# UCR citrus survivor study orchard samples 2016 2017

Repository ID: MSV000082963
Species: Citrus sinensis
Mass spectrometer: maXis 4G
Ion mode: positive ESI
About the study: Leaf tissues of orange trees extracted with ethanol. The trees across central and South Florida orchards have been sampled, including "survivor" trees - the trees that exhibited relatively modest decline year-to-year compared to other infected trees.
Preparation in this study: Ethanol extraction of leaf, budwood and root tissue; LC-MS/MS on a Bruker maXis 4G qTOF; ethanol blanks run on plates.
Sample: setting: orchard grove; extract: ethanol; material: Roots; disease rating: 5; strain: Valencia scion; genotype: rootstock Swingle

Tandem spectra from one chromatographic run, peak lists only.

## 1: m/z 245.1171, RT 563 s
116.0596 119
124.0885 97
159.0436 68
160.1137 89
180.9794 106
187.0446 110
188.0432 89
189.0517 199
190.0516 144
192.8652 47
201.0674 114
202.0578 63
202.1111 93
202.1363 114
207.1366 80
212.1128 123
212.1476 250
214.0586 114
215.1259 165
216.0743 93
218.0001 135
220.9376 51
221.1525 318
221.9179 127
223.1364 123
224.0295 76
224.0813 135
224.1501 127
226.0560 55
229.0895 76
230.9168 110
230.9387 106
234.9351 123
245.1136 999

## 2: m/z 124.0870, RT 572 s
123.0917 158
124.0225 71
124.0551 60
124.0868 999

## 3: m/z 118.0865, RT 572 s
76.9295 156
118.0867 999

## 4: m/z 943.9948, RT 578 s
322.9927 103
471.9171 103
488.8394 89
515.8078 120
537.6542 103
543.7846 89
597.4416 76
603.7320 116
616.7103 89
626.6753 103
628.7087 138
645.2082 80
656.6183 67
659.7100 103
670.0714 58
670.2237 58
670.7194 107
683.7112 98
694.1757 85
708.5496 80
717.6782 76
718.6804 71
746.2395 112
746.6240 103
759.6459 58
769.9103 76
785.5688 58
788.6918 103
800.2714 98
825.6259 89
833.5820 116
836.9613 103
840.6520 103
852.2183 71
941.3417 94
943.9889 999

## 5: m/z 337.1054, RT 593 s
83.0853 109
110.0731 123
219.1765 109
240.0905 104
256.9130 90
261.9290 109
272.8376 142
275.8881 80
278.9342 90
292.9588 109
294.1557 95
306.8820 151
308.1774 156
311.8117 80
330.9123 57
331.2170 52
335.1503 85
335.2130 118
337.1041 999

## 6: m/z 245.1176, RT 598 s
98.9770 109
121.1024 48
135.9928 139
160.0975 113
160.9278 91
165.0888 109
174.9052 96
179.9485 113
180.9680 87
185.0616 78
186.0926 182
186.8282 65
189.0524 109
190.0605 130
192.0934 109
199.0722 74
202.0621 78
202.8978 104
203.1482 148
206.1467 122
214.8550 91
216.0673 87
220.9471 87
221.1479 287
224.1497 109
245.1212 999

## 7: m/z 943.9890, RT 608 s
326.8016 74
336.8599 116
337.1085 71
408.9063 90
437.7973 52
452.0406 68
528.7265 61
556.7946 68
567.0061 48
596.7642 55
649.2296 61
649.8571 48
654.6712 52
660.1622 81
668.9308 74
681.6580 110
696.6562 64
698.7457 81
714.0831 52
716.6316 58
742.6678 55
767.2892 55
781.7017 58
782.7293 61
783.6035 55
815.0347 58
816.9606 100
825.2974 100
844.6600 77
852.0279 106
901.1053 64
902.8380 52
904.9083 52
927.4592 52
933.6509 55
943.9938 999

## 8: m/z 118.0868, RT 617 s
116.9743 129
117.9289 49
117.9647 90
118.0872 999

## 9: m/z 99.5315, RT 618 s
88.0038 999
88.0240 845
88.1010 476
96.9906 323
97.0106 845

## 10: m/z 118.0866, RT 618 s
76.9320 186
118.0870 999

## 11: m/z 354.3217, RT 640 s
93.0369 96
103.0765 109
115.9668 87
215.0485 74
216.9073 48
250.8352 96
281.2324 117
282.1824 70
295.2794 109
300.1330 91
313.2860 217
314.2886 82
319.8977 221
329.8933 82
330.9578 182
331.2997 999
332.2887 221
333.0462 126
338.8664 82
340.3754 139
354.3215 539

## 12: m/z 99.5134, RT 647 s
79.0170 246
89.0037 270
97.0096 999
98.0096 174

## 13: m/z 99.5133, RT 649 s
79.5217 233
87.5068 277
89.0055 350
90.5017 233
97.0091 999

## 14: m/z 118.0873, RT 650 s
76.9355 47
118.0869 999

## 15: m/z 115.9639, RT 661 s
112.9542 69
115.9645 999

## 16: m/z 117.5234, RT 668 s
76.9348 999
112.9522 295

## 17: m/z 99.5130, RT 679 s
82.0664 142
88.0018 197
97.0109 999

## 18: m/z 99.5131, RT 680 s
79.9979 483
88.0026 548
97.0101 999

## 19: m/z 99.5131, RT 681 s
88.0004 161
89.9479 178
90.9471 169
97.0116 999
98.0065 254

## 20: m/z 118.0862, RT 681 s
116.9727 272
117.0656 112
117.9599 852
118.0560 56
118.0858 999

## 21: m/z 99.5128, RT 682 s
97.0106 999
97.0266 462
98.0096 362

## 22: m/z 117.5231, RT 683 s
94.9443 999

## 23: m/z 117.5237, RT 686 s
93.9541 856
94.9434 999
104.9408 904

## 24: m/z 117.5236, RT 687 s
94.9418 999
115.9656 937

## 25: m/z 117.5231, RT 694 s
76.9336 999
93.9544 327
105.0226 482

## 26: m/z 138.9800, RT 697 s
116.9736 999
121.0668 388
138.9769 833

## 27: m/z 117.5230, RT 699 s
94.9441 999
114.9510 769

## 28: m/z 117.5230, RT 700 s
76.9343 999

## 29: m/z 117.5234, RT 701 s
76.9339 999
92.9478 799
115.9614 799

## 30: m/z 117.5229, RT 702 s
76.9350 999
93.9528 345
94.9440 527
105.0251 727
112.9514 309

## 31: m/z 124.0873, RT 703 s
114.0184 8
124.0868 999

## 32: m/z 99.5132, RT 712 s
88.0061 516
89.0045 483
92.9505 483
97.0146 999

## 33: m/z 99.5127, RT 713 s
74.9388 115
76.9295 110
88.0050 185
88.0227 133
93.0016 144
97.0094 999
98.0084 421

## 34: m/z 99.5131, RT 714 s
88.0064 302
92.9481 197
97.0089 999
99.5144 999

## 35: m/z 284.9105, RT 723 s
90.9797 155
115.9683 151
116.9680 245
117.9624 104
118.9647 52
200.8692 90
203.8864 85
210.8791 273
214.1329 90
215.8852 245
216.9292 155
217.8795 155
220.8709 226
228.8966 250
230.8775 90
233.9020 330
235.9088 113
237.8771 151
238.8777 203
251.8950 80
251.9233 165
252.8434 99
252.9008 160
253.8999 80
256.8821 226
258.8800 99
259.8965 80
261.8153 104
261.8933 848
262.9062 316
263.8892 306
269.9182 122
279.8697 52
279.9047 999
280.8996 264
281.8494 165

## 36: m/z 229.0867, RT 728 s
119.9742 48
128.9619 44
141.9811 64
142.9930 64
145.9672 46
146.9558 41
147.0425 64
155.0907 62
157.0704 58
163.9663 39
169.0672 51
172.0304 81
174.0643 74
181.9711 53
182.9683 108
183.0842 62
185.0655 58
187.0082 67
187.0450 39
201.0932 39
202.1303 32
211.0771 46
213.0549 168
214.1190 51
229.0883 999

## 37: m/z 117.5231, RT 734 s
76.9277 657
94.9452 762
107.0138 999

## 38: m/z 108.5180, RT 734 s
78.9994 772
96.0086 545
97.0149 999
98.0137 454
106.0136 613

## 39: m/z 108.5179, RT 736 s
97.0120 646
98.0138 999
100.0135 627

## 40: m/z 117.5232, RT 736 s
94.9383 999
100.0353 500
100.1120 874
101.0584 749
104.9403 562
115.9673 562
